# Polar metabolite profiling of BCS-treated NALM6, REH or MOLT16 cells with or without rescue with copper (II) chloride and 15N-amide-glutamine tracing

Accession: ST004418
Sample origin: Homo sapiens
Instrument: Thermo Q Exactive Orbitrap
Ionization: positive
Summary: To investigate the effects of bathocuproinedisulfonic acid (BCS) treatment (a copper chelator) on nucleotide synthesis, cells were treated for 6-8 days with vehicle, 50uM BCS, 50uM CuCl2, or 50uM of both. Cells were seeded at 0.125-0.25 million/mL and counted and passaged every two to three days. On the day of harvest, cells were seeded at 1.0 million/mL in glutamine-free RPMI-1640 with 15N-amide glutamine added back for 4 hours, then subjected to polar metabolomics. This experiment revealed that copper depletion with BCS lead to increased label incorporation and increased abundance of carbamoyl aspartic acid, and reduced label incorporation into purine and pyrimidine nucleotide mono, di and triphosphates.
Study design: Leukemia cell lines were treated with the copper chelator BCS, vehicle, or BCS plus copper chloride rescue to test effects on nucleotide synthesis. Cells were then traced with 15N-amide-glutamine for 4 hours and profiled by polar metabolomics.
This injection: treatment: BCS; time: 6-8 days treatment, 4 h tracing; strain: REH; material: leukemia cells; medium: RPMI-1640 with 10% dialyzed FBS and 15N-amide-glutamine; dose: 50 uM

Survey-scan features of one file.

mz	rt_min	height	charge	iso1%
138.092	7.51	1.2e5	-	-
290.240	7.51	1.1e5	-	-
188.092	7.51	1.1e5	-	-
203.056	7.51	8.9e4	-	-
156.074	7.54	9.1e5	-	-
197.045	7.54	6.3e5	-	-
147.044	7.54	6.1e5	-	-
367.048	7.54	3.8e5	-	-
344.057	7.54	3.6e5	-	-
209.045	7.54	3.4e5	-	-
381.044	7.54	3.1e5	-	-
144.096	7.54	3.0e5	-	-
173.082	7.54	2.9e5	-	-
149.045	7.54	2.7e5	-	-
173.045	7.54	2.4e5	-	-
379.106	7.54	2.1e5	-	-
389.030	7.54	1.7e5	-	-
87.044	7.54	1.7e5	-	-
128.144	7.54	1.3e5	-	-
229.154	7.54	1.3e5	-	-
547.128	7.54	1.2e5	-	-
257.089	7.54	1.1e5	-	-
179.034	7.54	1.1e5	-	-
321.128	7.56	9.3e5	-	-
227.055	7.56	7.8e5	-	-
155.034	7.56	2.6e5	-	-
453.173	7.56	1.9e5	-	-
421.037	7.56	1.4e5	-	-
391.123	7.56	1.2e5	-	-
73.028	7.56	1.1e5	-	-
211.169	7.56	7.2e4	-	-
221.113	7.59	8.6e5	-	-
119.049	7.59	6.7e5	-	-
150.076	7.59	4.4e5	-	-
169.061	7.59	4.0e5	-	-
389.120	7.59	2.3e5	-	-
118.065	7.59	1.9e5	-	-
310.110	7.59	1.8e5	-	-
348.138	7.59	1.5e5	-	-
326.084	7.59	1.3e5	-	-
221.065	7.59	1.2e5	-	-
151.050	7.59	1.2e5	-	-
194.113	7.59	1.1e5	-	-
174.059	7.59	8.9e4	-	-
362.107	7.59	8.9e4	-	-
286.061	7.61	3.4e5	-	-
261.060	7.61	3.0e5	-	-
399.145	7.61	2.0e5	-	-
399.069	7.61	1.4e5	-	-
116.043	7.61	1.4e5	-	-
338.341	7.61	1.2e5	-	-
435.207	7.61	1.1e5	-	-
71.013	7.61	9.6e4	-	-
390.119	7.63	7.4e5	-	-
301.031	7.63	3.5e5	-	-
232.129	7.63	2.0e5	-	-
293.105	7.63	2.0e5	-	-
366.138	7.63	1.8e5	-	-
279.070	7.63	1.7e5	-	-
301.052	7.63	1.7e5	-	-
240.050	7.63	1.6e5	-	-
167.034	7.63	1.4e5	-	-
452.074	7.63	1.3e5	-	-
703.007	7.63	1.3e5	-	-
199.060	7.63	1.2e5	-	-
313.142	7.63	1.1e5	-	-
153.066	7.66	5.7e5	-	-
269.076	7.66	3.1e5	-	-
428.092	7.66	2.3e5	-	-
309.136	7.66	2.3e5	-	-
377.087	7.66	1.5e5	-	-
318.117	7.66	1.4e5	-	-
123.100	7.66	1.2e5	-	-
223.032	7.68	1.6e5	-	-
120.070	7.68	1.2e5	-	-
317.046	7.68	1.0e5	-	-
233.113	7.71	1.4e5	-	-
366.052	7.71	1.4e5	-	-
333.128	7.71	1.3e5	-	-
224.059	7.73	3.9e5	-	-
170.045	7.73	1.4e5	-	-
304.101	7.73	1.3e5	-	-
281.139	7.73	1.2e5	-	-
290.240	7.73	1.1e5	-	-
296.096	7.76	5.9e5	-	-
302.086	7.76	2.7e5	-	-
198.076	7.76	1.9e5	-	-
390.102	7.76	1.9e5	-	-
328.105	7.76	1.6e5	-	-
276.106	7.76	1.5e5	-	-
208.103	7.76	1.5e5	-	-
734.566	7.76	1.1e5	-	-
77.091	7.76	9.9e4	-	-
341.096	7.76	9.5e4	-	-
160.133	7.78	7.1e5	-	-
286.054	7.78	3.8e5	-	-
270.102	7.78	1.8e5	-	-
156.076	7.78	1.7e5	-	-
245.193	7.78	1.3e5	-	-
246.108	7.78	1.0e5	-	-
747.607	7.78	7.6e4	-	-
164.067	7.80	2.1e5	-	-
194.066	7.80	1.5e5	-	-
413.063	7.80	1.5e5	-	-
305.068	7.80	1.4e5	-	-
219.057	7.80	8.3e4	-	-
201.087	7.83	9.0e5	-	-
302.135	7.83	2.0e5	-	-
255.097	7.83	1.1e5	-	-
231.116	7.83	1.1e5	-	-
186.040	7.83	1.0e5	-	-
297.133	7.83	1.0e5	-	-
129.066	7.83	9.4e4	-	-
391.136	7.83	9.0e4	-	-
273.107	7.83	8.6e4	-	-
318.078	7.85	6.3e5	-	-
289.054	7.85	4.9e5	-	-
400.097	7.85	3.2e5	-	-
198.186	7.85	1.6e5	-	-
120.062	7.85	1.2e5	-	-
135.077	7.85	1.0e5	-	-
144.102	7.85	9.1e4	-	-
334.052	7.85	9.0e4	-	-
228.232	7.85	8.7e4	-	-
246.000	7.88	5.0e5	-	-
290.086	7.88	3.7e5	-	-
426.123	7.88	2.8e5	-	-
319.112	7.88	2.7e5	-	-
329.047	7.88	2.0e5	-	-
257.026	7.88	1.7e5	-	-
231.061	7.88	1.3e5	-	-
229.199	7.88	1.3e5	-	-
380.117	7.88	1.1e5	-	-
409.116	7.88	1.1e5	-	-
230.113	7.90	8.7e5	-	-
144.066	7.90	5.0e5	-	-
89.035	7.90	3.5e5	-	-
313.102	7.90	1.8e5	-	-
214.180	7.90	8.8e4	-	-
205.082	7.93	2.8e5	-	-
415.155	7.93	2.2e5	-	-
198.089	7.93	1.4e5	-	-
371.110	7.93	1.3e5	-	-
204.050	7.93	1.1e5	-	-
359.107	7.95	7.3e5	1	17
379.085	7.95	1.9e5	-	-
568.085	7.95	1.3e5	-	-
319.093	7.95	1.1e5	-	-
384.102	7.95	1.1e5	-	-
339.080	7.95	9.8e4	-	-
365.117	7.95	9.1e4	-	-
352.086	7.95	8.4e4	-	-
168.077	7.98	8.2e5	-	-
362.085	7.98	3.9e5	-	-
385.127	7.98	2.2e5	-	-
387.122	7.98	1.2e5	-	-
197.082	7.98	9.7e4	-	-
261.071	7.98	7.6e4	-	-
173.092	8.00	8.4e5	-	-
236.014	8.00	4.5e5	-	-
316.112	8.00	2.3e5	-	-
146.081	8.00	1.7e5	-	-
296.071	8.00	1.5e5	-	-
191.038	8.00	1.5e5	-	-
424.108	8.00	1.3e5	-	-
245.076	8.02	7.8e5	-	-
347.107	8.02	3.9e5	-	-
367.016	8.02	1.3e5	-	-
351.042	8.05	8.9e5	1	15
114.055	8.05	7.5e5	-	-
348.091	8.05	4.5e5	-	-
245.126	8.05	2.5e5	-	-
525.147	8.05	2.4e5	-	-
346.123	8.05	2.0e5	-	-
448.119	8.05	1.9e5	-	-
370.073	8.05	1.4e5	-	-
330.080	8.05	1.1e5	-	-
304.113	8.07	7.7e5	-	-
346.086	8.07	4.5e5	-	-
403.097	8.07	4.3e5	-	-
74.024	8.07	1.7e5	-	-
250.110	8.07	1.5e5	-	-
117.102	8.07	1.4e5	-	-
277.074	8.07	1.4e5	-	-
292.083	8.07	1.3e5	-	-
158.165	8.07	1.0e5	-	-
420.318	8.07	1.0e5	-	-
249.079	8.07	9.5e4	-	-
245.084	8.07	9.2e4	-	-
417.113	8.10	2.7e5	-	-
422.031	8.10	2.5e5	-	-
402.093	8.10	2.1e5	-	-
154.044	8.10	1.7e5	-	-
147.023	8.10	1.4e5	-	-
224.076	8.10	1.2e5	-	-
244.128	8.10	1.0e5	-	-
810.129	8.12	5.9e5	1	37
203.055	8.12	4.0e5	-	-
384.091	8.12	2.6e5	-	-
307.039	8.12	2.3e5	-	-
163.072	8.12	1.9e5	-	-
247.128	8.12	1.6e5	-	-
285.107	8.12	1.4e5	-	-
167.053	8.12	1.3e5	-	-
278.026	8.12	1.3e5	-	-
386.048	8.12	1.2e5	-	-
246.097	8.12	1.1e5	-	-
230.065	8.15	8.1e5	-	-
375.082	8.15	3.3e5	-	-
367.133	8.15	1.6e5	-	-
426.986	8.15	1.3e5	-	-
220.101	8.15	1.3e5	-	-
203.075	8.17	4.3e5	-	-
126.066	8.17	2.2e5	-	-
123.041	8.17	2.1e5	-	-
203.143	8.17	1.5e5	-	-
138.066	8.17	1.3e5	-	-
205.191	8.17	1.2e5	-	-
151.030	8.17	8.9e4	-	-
204.064	8.20	5.5e5	-	-
307.125	8.20	5.4e5	-	-
216.050	8.20	4.6e5	-	-
109.040	8.20	3.0e5	-	-
186.053	8.20	2.5e5	-	-
291.118	8.20	1.9e5	-	-
415.097	8.20	1.8e5	-	-
221.065	8.20	1.5e5	-	-
288.083	8.20	1.4e5	-	-
253.081	8.20	1.2e5	-	-
331.138	8.20	1.2e5	-	-
158.071	8.20	1.2e5	-	-
313.065	8.20	9.7e4	-	-
123.055	8.22	7.7e5	-	-
186.076	8.22	7.3e5	-	-
149.035	8.22	5.5e5	-	-
377.117	8.22	5.2e5	-	-
328.113	8.22	4.8e5	-	-
140.071	8.22	4.3e5	-	-
243.047	8.22	4.1e5	-	-
237.108	8.22	4.0e5	-	-
280.114	8.22	3.0e5	-	-
124.087	8.22	2.5e5	-	-
279.117	8.22	2.3e5	-	-
786.595	8.22	1.9e5	-	-
264.107	8.22	1.9e5	-	-
151.050	8.22	1.8e5	-	-
158.081	8.22	1.6e5	-	-
572.116	8.22	1.5e5	-	-
174.076	8.24	4.2e5	-	-
347.088	8.24	3.9e5	-	-
112.039	8.24	3.0e5	-	-
364.134	8.24	2.9e5	-	-
282.057	8.24	2.3e5	-	-
238.082	8.24	1.9e5	-	-
163.112	8.24	1.6e5	-	-
375.102	8.24	1.6e5	-	-
366.127	8.24	1.3e5	-	-
395.052	8.24	1.3e5	-	-
160.061	8.27	9.2e5	-	-
295.112	8.27	4.6e5	-	-
331.043	8.27	4.5e5	-	-
269.039	8.27	3.8e5	-	-
272.087	8.27	3.0e5	-	-
500.105	8.27	2.5e5	-	-
359.038	8.27	2.5e5	-	-
245.112	8.27	2.3e5	-	-
318.091	8.27	1.6e5	-	-
221.077	8.27	1.5e5	-	-
163.080	8.27	1.0e5	-	-
300.993	8.29	5.9e5	-	-
180.087	8.29	5.2e5	-	-
271.092	8.29	4.3e5	-	-
274.092	8.29	2.8e5	-	-
229.957	8.29	1.9e5	-	-
361.207	8.29	1.5e5	-	-
228.098	8.29	1.5e5	-	-
88.039	8.29	1.5e5	-	-
231.110	8.29	1.4e5	-	-
471.113	8.29	1.4e5	-	-
379.133	8.29	1.2e5	-	-
215.055	8.29	1.1e5	-	-
172.061	8.32	6.6e5	-	-
143.045	8.32	5.5e5	-	-
305.000	8.32	4.2e5	-	-
298.093	8.32	4.0e5	-	-
438.099	8.32	3.5e5	-	-
171.040	8.32	3.4e5	-	-
454.118	8.32	2.8e5	-	-
332.107	8.32	2.7e5	-	-
326.088	8.32	2.5e5	-	-
290.098	8.32	2.2e5	-	-
340.986	8.32	2.0e5	-	-
302.052	8.32	1.9e5	-	-
177.088	8.32	1.8e5	-	-
451.119	8.32	1.8e5	-	-
344.993	8.32	1.6e5	-	-
333.060	8.32	1.6e5	-	-
373.122	8.32	1.6e5	-	-
258.071	8.32	1.4e5	-	-
290.240	8.32	1.4e5	-	-
376.133	8.32	1.4e5	-	-
249.060	8.32	1.3e5	-	-
125.035	8.32	1.3e5	-	-
472.109	8.34	5.3e5	-	-
303.048	8.34	4.7e5	-	-
262.102	8.34	3.9e5	-	-
254.069	8.34	2.8e5	-	-
383.091	8.34	2.6e5	-	-
334.112	8.34	1.7e5	-	-
211.947	8.34	1.3e5	-	-
416.082	8.34	1.1e5	-	-
199.072	8.36	3.4e5	-	-
192.039	8.36	3.0e5	-	-
177.051	8.36	2.2e5	-	-
332.096	8.36	2.1e5	-	-
236.150	8.36	1.5e5	-	-
510.048	8.36	1.3e5	-	-
349.086	8.39	3.1e5	-	-
241.082	8.39	2.8e5	-	-
181.061	8.39	2.0e5	-	-
788.610	8.39	1.6e5	-	-
688.108	8.39	1.3e5	-	-
319.123	8.41	5.9e5	-	-
315.080	8.41	4.5e5	-	-
463.118	8.41	2.6e5	-	-
550.116	8.41	2.5e5	-	-
194.085	8.41	2.2e5	-	-
362.107	8.41	1.9e5	-	-
174.088	8.41	1.9e5	-	-
192.121	8.41	1.8e5	-	-
192.036	8.41	1.6e5	-	-
170.118	8.41	1.3e5	-	-
198.077	8.41	1.2e5	-	-
234.097	8.44	7.0e5	-	-
381.052	8.44	5.6e5	-	-
288.118	8.44	4.9e5	-	-
195.062	8.44	4.1e5	-	-
193.048	8.44	3.8e5	-	-
332.060	8.44	3.3e5	-	-
291.081	8.44	2.9e5	-	-
247.139	8.44	2.8e5	-	-
358.054	8.44	2.5e5	-	-
357.080	8.44	2.1e5	-	-
192.070	8.44	1.6e5	-	-
130.159	8.44	1.4e5	-	-
261.071	8.46	7.4e5	-	-
216.087	8.46	5.5e5	-	-
322.105	8.46	4.7e5	-	-
140.034	8.46	3.8e5	-	-
146.165	8.46	2.4e5	-	-
513.120	8.46	1.9e5	-	-
178.035	8.46	1.6e5	-	-
357.139	8.46	1.2e5	-	-
190.071	8.49	8.2e5	-	-
262.091	8.49	8.0e5	-	-
399.086	8.49	5.0e5	-	-
415.079	8.49	4.7e5	-	-
302.097	8.49	4.6e5	-	-
204.050	8.49	3.9e5	-	-
397.072	8.49	3.7e5	-	-
158.045	8.49	3.6e5	-	-
227.102	8.49	3.4e5	-	-
410.082	8.49	3.3e5	-	-
223.092	8.49	3.2e5	-	-
234.076	8.49	3.0e5	-	-
286.054	8.49	2.9e5	-	-
380.117	8.49	2.8e5	-	-
154.050	8.49	2.7e5	-	-
345.102	8.49	2.5e5	-	-
392.118	8.49	2.5e5	-	-
482.094	8.49	2.4e5	-	-
335.107	8.49	2.3e5	-	-
230.006	8.49	2.3e5	-	-
320.096	8.49	2.2e5	-	-
299.086	8.49	2.1e5	-	-
276.194	8.49	1.8e5	-	-
229.043	8.49	1.8e5	-	-
192.065	8.49	1.7e5	-	-
337.076	8.49	1.7e5	-	-
349.075	8.49	1.7e5	-	-
277.128	8.49	1.6e5	-	-
271.042	8.49	1.6e5	-	-
190.084	8.49	1.3e5	-	-
231.050	8.49	1.2e5	-	-
210.061	8.51	9.1e5	-	-
206.102	8.51	9.1e5	-	-
246.060	8.51	6.5e5	-	-
305.097	8.51	6.3e5	-	-
265.102	8.51	5.3e5	-	-
563.109	8.51	5.2e5	-	-
292.113	8.51	4.9e5	-	-
308.077	8.51	4.5e5	-	-
336.072	8.51	4.3e5	-	-
333.092	8.51	4.2e5	-	-
291.051	8.51	4.2e5	-	-
231.030	8.51	3.7e5	-	-
183.077	8.51	3.3e5	-	-
228.062	8.51	3.3e5	-	-
280.102	8.51	3.2e5	-	-
196.073	8.51	3.0e5	-	-
